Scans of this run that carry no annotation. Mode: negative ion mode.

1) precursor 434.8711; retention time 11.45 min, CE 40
s, over 25%: 146.960, 174.955, 267.233, 304.914
m, 5 to 25%: 78.958, 110.984, 167.010
w, up to 5%: 118.965, 220.148

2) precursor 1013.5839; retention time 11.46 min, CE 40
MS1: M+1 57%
s, over 25%: 78.958, 152.995, 267.233, 1013.587
m, 5 to 25%: 96.968, 218.258, 227.201, 255.233, 548.300, 560.298

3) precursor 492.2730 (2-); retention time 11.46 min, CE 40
s, over 25%: 78.958, 152.995, 174.955, 227.201, 267.233, 288.936, 492.270
m, 5 to 25%: 114.987, 146.960, 158.978, 164.925, 196.037, 220.874, 268.236, 295.263, 424.248, 717.321, 785.188

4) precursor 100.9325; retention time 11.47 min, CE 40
s, over 25%: 100.932
w, up to 5%: 83.929, 86.000

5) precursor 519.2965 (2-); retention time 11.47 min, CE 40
s, over 25%: 152.995, 267.233
m, 5 to 25%: 78.958, 219.042, 268.236, 519.294, 771.361
w, up to 5%: 174.956, 281.248, 295.265

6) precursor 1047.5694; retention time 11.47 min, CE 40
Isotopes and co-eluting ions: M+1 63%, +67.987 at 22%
s, over 25%: 78.958, 152.995, 267.233, 1047.568
m, 5 to 25%: 96.968, 174.955, 560.303
w, up to 5%: 146.960

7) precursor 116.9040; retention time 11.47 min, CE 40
s, over 25%: 99.925
m, 5 to 25%: 100.925

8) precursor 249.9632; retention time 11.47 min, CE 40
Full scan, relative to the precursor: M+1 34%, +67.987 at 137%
s, over 25%: 112.984, 113.988, 218.185
m, 5 to 25%: 79.956, 134.894, 155.877, 218.210

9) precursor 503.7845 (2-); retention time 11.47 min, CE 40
s, over 25%: 267.233, 435.251
m, 5 to 25%: 78.958, 146.960, 152.995, 174.955, 175.958, 218.053, 268.235, 304.913, 305.917, 435.877, 739.339
w, up to 5%: 167.010

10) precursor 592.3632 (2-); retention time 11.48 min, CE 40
s, over 25%: 152.995, 279.233
m, 5 to 25%: 146.960, 174.955, 267.234, 280.237, 304.911, 415.226, 592.359
w, up to 5%: 461.248

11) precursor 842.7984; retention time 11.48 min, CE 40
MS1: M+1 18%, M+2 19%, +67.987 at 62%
s, over 25%: 146.960, 174.955, 304.913, 434.869, 502.860
m, 5 to 25%: 188.077, 341.093, 381.214, 570.849, 577.492, 584.384
w, up to 5%: 98.124, 453.042

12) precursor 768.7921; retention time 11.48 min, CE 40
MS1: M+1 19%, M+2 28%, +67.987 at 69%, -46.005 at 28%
s, over 25%: 146.960, 174.955, 304.913, 564.831
m, 5 to 25%: 147.963, 434.871, 535.806
w, up to 5%: 264.876

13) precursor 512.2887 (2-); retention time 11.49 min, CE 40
s, over 25%: 152.995, 267.233, 512.288
m, 5 to 25%: 78.958, 268.236, 757.346
w, up to 5%: 603.341

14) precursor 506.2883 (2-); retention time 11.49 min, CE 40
s, over 25%: 152.995, 255.233, 267.233, 506.288
m, 5 to 25%: 78.958, 174.956, 219.855, 227.201, 253.217, 254.220, 268.236, 295.264, 745.345, 757.351
w, up to 5%: 256.236, 591.341

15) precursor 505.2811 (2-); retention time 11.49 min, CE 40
s, over 25%: 152.995, 164.926, 174.955, 253.217, 267.233, 505.279
m, 5 to 25%: 78.958, 136.931, 146.960, 220.294, 232.915, 242.944, 255.233, 268.236, 300.904, 306.916, 436.876, 743.332

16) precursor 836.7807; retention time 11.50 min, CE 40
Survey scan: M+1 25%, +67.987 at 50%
s, over 25%: 146.960, 174.955, 304.914, 564.830
m, 5 to 25%: 198.138, 221.014, 221.039, 434.872

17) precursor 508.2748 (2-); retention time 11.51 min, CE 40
s, over 25%: 146.960, 174.955, 304.914
m, 5 to 25%: 227.201, 267.233, 372.902
w, up to 5%: 152.995

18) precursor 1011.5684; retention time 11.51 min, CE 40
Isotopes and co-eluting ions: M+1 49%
s, over 25%: 78.958, 152.995, 253.217, 267.233, 1011.578
m, 5 to 25%: 96.969, 174.955, 304.914, 546.284, 560.298

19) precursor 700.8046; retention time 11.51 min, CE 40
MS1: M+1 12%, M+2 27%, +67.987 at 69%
s, over 25%: 146.960, 174.955, 304.914, 434.872
m, 5 to 25%: 253.217, 267.233, 564.828
w, up to 5%: 78.958, 118.965

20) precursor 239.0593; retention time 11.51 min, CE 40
s, over 25%: 102.956, 223.028
m, 5 to 25%: 74.990, 91.021

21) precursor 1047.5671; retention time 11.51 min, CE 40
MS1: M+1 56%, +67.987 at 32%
s, over 25%: 78.958, 152.995, 267.233, 1047.567
m, 5 to 25%: 96.968, 174.954, 560.297
w, up to 5%: 196.037

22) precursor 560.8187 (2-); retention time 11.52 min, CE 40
s, over 25%: 78.958, 146.960, 152.995, 164.926, 174.955, 267.233, 288.936, 294.884, 424.843
m, 5 to 25%: 136.931, 158.977, 217.860, 217.899, 268.237, 292.059, 304.915, 356.925, 434.874

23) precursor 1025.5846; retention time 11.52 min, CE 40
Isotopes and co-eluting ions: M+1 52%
s, over 25%: 78.958, 152.995, 267.233, 560.299, 1025.586
m, 5 to 25%: 96.968

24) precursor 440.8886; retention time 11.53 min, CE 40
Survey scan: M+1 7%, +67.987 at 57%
s, over 25%: 146.960, 174.955, 304.914
m, 5 to 25%: 118.965

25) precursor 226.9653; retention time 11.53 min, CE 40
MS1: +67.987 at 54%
s, over 25%: 130.982, 158.978
m, 5 to 25%: 70.998, 86.992, 102.987, 114.988
w, up to 5%: 159.978

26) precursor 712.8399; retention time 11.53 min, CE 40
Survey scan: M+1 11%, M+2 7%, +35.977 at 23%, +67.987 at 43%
s, over 25%: 146.960, 174.955, 304.914
m, 5 to 25%: 218.251, 218.276, 372.901, 440.888

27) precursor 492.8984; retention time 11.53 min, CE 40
s, over 25%: 78.958, 146.960, 152.995, 164.926, 174.955, 227.201, 267.233, 288.936
m, 5 to 25%: 114.988, 130.983, 136.931, 140.011, 158.977, 196.038, 228.205, 268.235, 294.885, 295.265

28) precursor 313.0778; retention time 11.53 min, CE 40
s, over 25%: 74.990, 91.021, 115.919, 130.943, 146.960, 174.956, 176.962, 217.758
m, 5 to 25%: 100.933, 118.965, 136.894, 148.966, 154.951, 164.926, 182.945, 244.949, 252.990, 256.869

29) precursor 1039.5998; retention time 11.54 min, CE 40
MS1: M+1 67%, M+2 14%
s, over 25%: 78.958, 152.995, 267.233, 1007.576
m, 5 to 25%: 96.969, 174.955, 281.249, 1008.589, 1039.601
w, up to 5%: 304.914

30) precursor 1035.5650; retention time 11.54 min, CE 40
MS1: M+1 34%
s, over 25%: 78.958, 152.995, 255.233, 267.232, 1035.563
m, 5 to 25%: 96.969, 146.960, 174.955, 227.201, 295.264, 304.913, 434.867
w, up to 5%: 548.297

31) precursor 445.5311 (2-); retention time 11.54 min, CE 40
s, over 25%: 78.958, 146.960, 174.955, 178.948, 308.908
m, 5 to 25%: 110.974, 127.527, 134.046, 150.953, 221.492, 221.516, 240.932, 242.944, 397.315, 401.527, 402.024, 548.015, 797.370

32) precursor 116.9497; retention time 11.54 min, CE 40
s, over 25%: 99.925, 100.925
m, 5 to 25%: 116.948

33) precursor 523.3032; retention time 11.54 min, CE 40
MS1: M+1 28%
s, over 25%: 174.955, 219.911, 295.264, 523.308
m, 5 to 25%: 78.958, 115.920, 136.992, 146.960, 152.995, 304.914, 378.818

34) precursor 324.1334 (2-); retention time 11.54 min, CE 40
s, over 25%: 108.923, 146.960, 152.994, 174.955, 220.642, 267.232
m, 5 to 25%: 75.837, 78.239, 78.958, 83.170, 85.355, 111.163, 130.934, 137.595, 150.953, 175.958, 199.698, 268.234

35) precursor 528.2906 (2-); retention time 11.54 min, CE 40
s, over 25%: 152.994, 267.233
m, 5 to 25%: 78.958, 146.960, 174.955, 200.879, 218.037, 255.233, 268.237, 330.840, 333.855, 391.860, 392.900, 460.792, 472.779, 528.293, 789.357, 794.363

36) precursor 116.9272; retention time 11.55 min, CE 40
s, over 25%: 116.928
m, 5 to 25%: 99.925
w, up to 5%: 100.925

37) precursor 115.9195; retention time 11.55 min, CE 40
s, over 25%: 99.925, 115.920
w, up to 5%: 100.925

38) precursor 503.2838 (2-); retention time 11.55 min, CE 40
s, over 25%: 146.960, 174.955, 304.914, 434.871
m, 5 to 25%: 267.233
w, up to 5%: 218.069

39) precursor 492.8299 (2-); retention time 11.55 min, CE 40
s, over 25%: 78.958, 152.995, 174.955, 227.201, 267.233, 288.936
m, 5 to 25%: 136.932, 146.960, 158.978, 164.926, 218.256, 228.205, 268.236, 294.885, 295.265, 424.841, 717.320, 757.354

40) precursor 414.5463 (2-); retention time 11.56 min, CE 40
s, over 25%: 78.958, 148.956, 278.914
m, 5 to 25%: 120.961, 146.960, 174.955, 218.037, 218.065, 222.924, 250.920, 284.811, 346.901
w, up to 5%: 750.137

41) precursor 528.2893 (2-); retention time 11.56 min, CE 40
s, over 25%: 152.995, 219.345, 267.233, 528.289
m, 5 to 25%: 78.958, 116.920, 146.960, 174.955, 200.880, 268.235, 351.875, 391.859, 460.799, 766.527, 789.356, 892.819, 913.531, 959.464

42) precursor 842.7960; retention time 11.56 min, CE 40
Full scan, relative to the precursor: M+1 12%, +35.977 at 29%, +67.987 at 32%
s, over 25%: 146.960, 174.955, 304.914, 434.871, 502.857
m, 5 to 25%: 570.849, 670.207, 818.680

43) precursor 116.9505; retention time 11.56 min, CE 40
s, over 25%: 99.925, 100.925
m, 5 to 25%: 116.948

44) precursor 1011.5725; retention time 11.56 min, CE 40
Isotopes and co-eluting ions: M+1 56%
s, over 25%: 78.958, 152.995, 253.217, 267.233, 1011.570
m, 5 to 25%: 96.968, 174.955, 220.039, 546.283, 560.297
w, up to 5%: 146.960

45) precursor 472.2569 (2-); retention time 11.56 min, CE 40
s, over 25%: 152.995, 217.754, 227.201
m, 5 to 25%: 78.958, 109.693, 118.866, 134.320, 143.794, 174.150, 174.956, 200.881, 217.732, 303.445, 307.053, 336.854, 472.257

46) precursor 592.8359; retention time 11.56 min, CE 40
s, over 25%: 152.995, 174.955, 279.233
m, 5 to 25%: 78.958, 146.960, 217.746, 217.789, 242.944, 267.234, 280.236, 304.914, 320.887, 415.227
w, up to 5%: 96.968

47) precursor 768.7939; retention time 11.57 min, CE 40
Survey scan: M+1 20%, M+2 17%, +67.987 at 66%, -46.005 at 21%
s, over 25%: 146.960, 174.955, 304.914, 564.832
m, 5 to 25%: 217.854, 217.880, 434.872
w, up to 5%: 118.965

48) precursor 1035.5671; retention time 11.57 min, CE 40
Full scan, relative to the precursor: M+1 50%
s, over 25%: 78.958, 152.995, 218.140, 255.234, 267.232, 1035.571
m, 5 to 25%: 96.968, 146.960, 174.955, 227.202, 304.914
w, up to 5%: 196.038, 268.237, 419.257, 691.337

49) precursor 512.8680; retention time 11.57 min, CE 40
s, over 25%: 152.995, 267.233
m, 5 to 25%: 78.958, 268.236

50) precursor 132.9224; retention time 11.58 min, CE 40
s, over 25%: 115.920
m, 5 to 25%: 100.932, 116.920, 117.917, 132.922

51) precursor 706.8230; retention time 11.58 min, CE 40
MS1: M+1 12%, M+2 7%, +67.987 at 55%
s, over 25%: 146.960, 174.955, 304.914, 434.872
m, 5 to 25%: 502.860

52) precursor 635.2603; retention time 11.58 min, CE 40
s, over 25%: 78.958, 146.960, 152.995, 164.926, 171.005, 174.955, 294.885, 304.912
m, 5 to 25%: 96.968, 111.840, 136.931, 267.232, 314.151, 362.874, 407.220, 436.872, 560.299, 635.265

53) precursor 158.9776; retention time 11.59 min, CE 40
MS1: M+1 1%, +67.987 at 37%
s, over 25%: 102.987, 130.982
m, 5 to 25%: 70.998, 86.993, 99.924, 114.987, 158.977
w, up to 5%: 115.919, 131.983

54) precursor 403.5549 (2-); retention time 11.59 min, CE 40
s, over 25%: 78.958, 134.046
m, 5 to 25%: 96.968, 158.924, 218.449, 267.233, 339.077, 382.549, 403.555, 728.156
w, up to 5%: 211.000

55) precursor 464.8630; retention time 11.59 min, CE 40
s, over 25%: 267.233
m, 5 to 25%: 78.958, 115.920, 130.943, 196.037, 260.902, 268.236
w, up to 5%: 221.047

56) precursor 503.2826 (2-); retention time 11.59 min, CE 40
s, over 25%: 146.960, 174.955, 304.914, 434.871
m, 5 to 25%: 267.233

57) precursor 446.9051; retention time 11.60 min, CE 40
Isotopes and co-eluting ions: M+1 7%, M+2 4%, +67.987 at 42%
s, over 25%: 146.960, 174.955, 242.943
m, 5 to 25%: 220.025, 310.931

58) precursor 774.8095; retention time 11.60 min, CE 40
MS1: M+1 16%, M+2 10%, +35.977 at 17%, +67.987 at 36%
s, over 25%: 146.960, 174.955, 304.913, 434.872
m, 5 to 25%: 304.950, 502.857
w, up to 5%: 118.965, 434.935, 570.851

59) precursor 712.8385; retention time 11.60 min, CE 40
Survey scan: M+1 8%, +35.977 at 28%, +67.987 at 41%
s, over 25%: 146.960, 174.955, 304.914
m, 5 to 25%: 372.902, 440.891
w, up to 5%: 118.965, 264.812, 479.001, 535.467

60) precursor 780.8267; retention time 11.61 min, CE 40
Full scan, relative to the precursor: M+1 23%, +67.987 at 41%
s, over 25%: 146.960, 174.955, 304.914
m, 5 to 25%: 118.966, 224.829, 271.153, 372.900, 440.891, 728.737

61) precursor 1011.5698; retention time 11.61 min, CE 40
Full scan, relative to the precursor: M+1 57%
s, over 25%: 78.958, 152.995, 253.217, 1011.569
m, 5 to 25%: 96.968, 174.955, 267.233, 546.282, 560.299

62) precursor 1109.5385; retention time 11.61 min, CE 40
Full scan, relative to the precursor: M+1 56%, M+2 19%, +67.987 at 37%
s, over 25%: 78.958, 214.882, 288.919, 394.974, 412.983, 755.260, 1005.491
m, 5 to 25%: 152.994, 174.954, 216.898, 240.899, 267.233, 270.908, 338.946, 344.945, 469.009, 505.032, 1006.505

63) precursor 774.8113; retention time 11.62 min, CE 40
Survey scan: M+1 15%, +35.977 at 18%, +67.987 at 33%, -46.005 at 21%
s, over 25%: 146.960, 174.955, 304.914, 434.871
m, 5 to 25%: 219.049, 219.076, 502.859

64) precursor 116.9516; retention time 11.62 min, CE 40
s, over 25%: 99.925
m, 5 to 25%: 100.925, 116.948

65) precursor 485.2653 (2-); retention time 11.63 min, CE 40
s, over 25%: 152.995, 218.293, 227.201, 253.217, 485.267
m, 5 to 25%: 78.958, 146.960, 165.063, 174.956, 218.251, 218.327, 329.335, 423.267, 717.315, 743.336, 915.167

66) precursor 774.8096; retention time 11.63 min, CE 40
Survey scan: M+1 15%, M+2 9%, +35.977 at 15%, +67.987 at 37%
s, over 25%: 146.960, 174.955, 217.904, 304.914, 434.871
m, 5 to 25%: 217.931, 502.861

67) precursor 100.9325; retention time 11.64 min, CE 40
s, over 25%: 100.932
w, up to 5%: 86.000

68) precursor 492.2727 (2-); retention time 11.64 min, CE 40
s, over 25%: 152.995, 227.201, 267.233, 492.271
m, 5 to 25%: 78.958, 146.959, 164.926, 174.955, 220.140, 228.204, 268.234, 288.936, 294.883, 295.262, 717.309, 757.339
w, up to 5%: 136.931, 196.037

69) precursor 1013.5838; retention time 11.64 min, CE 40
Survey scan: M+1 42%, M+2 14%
s, over 25%: 78.958, 152.995, 1013.586
m, 5 to 25%: 96.968, 227.200, 255.233, 267.233, 548.297, 560.299

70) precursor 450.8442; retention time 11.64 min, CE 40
s, over 25%: 146.960, 174.955, 253.217, 304.913
m, 5 to 25%: 78.958, 118.965, 152.995, 178.948, 219.011, 219.037, 253.245, 254.220, 281.249, 282.252
w, up to 5%: 255.196

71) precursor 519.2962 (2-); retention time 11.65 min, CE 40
s, over 25%: 152.995, 267.233, 519.295
m, 5 to 25%: 78.958, 146.960, 174.955, 268.236, 304.914, 771.362
w, up to 5%: 220.650, 281.249

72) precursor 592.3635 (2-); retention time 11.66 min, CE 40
s, over 25%: 152.995, 174.955, 279.232
m, 5 to 25%: 146.960, 220.528, 220.554, 267.233, 280.236, 304.913, 415.225, 461.250, 592.356
w, up to 5%: 279.197, 320.887

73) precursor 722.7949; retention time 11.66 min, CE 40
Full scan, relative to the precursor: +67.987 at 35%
s, over 25%: 146.960, 174.955, 304.915, 434.872
m, 5 to 25%: 78.957, 115.920, 131.975, 326.072, 606.889, 621.276

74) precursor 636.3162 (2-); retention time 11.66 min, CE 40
s, over 25%: 146.960, 152.995, 174.955, 267.233, 304.914, 560.300, 568.824
m, 5 to 25%: 153.999, 164.927, 171.006, 178.949, 303.454, 308.908, 434.872, 438.867, 694.818, 845.930, 1181.416

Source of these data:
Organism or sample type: Edwardsiella tarda
MS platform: Agilent 6470A
Preparation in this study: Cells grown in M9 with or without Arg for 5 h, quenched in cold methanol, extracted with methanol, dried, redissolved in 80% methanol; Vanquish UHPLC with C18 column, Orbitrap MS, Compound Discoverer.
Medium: M9 minimal medium
Strain: ATCC 15947
Time: 5 h
Treatment: exogenous L-arginine
Material: Bacterial cells
Data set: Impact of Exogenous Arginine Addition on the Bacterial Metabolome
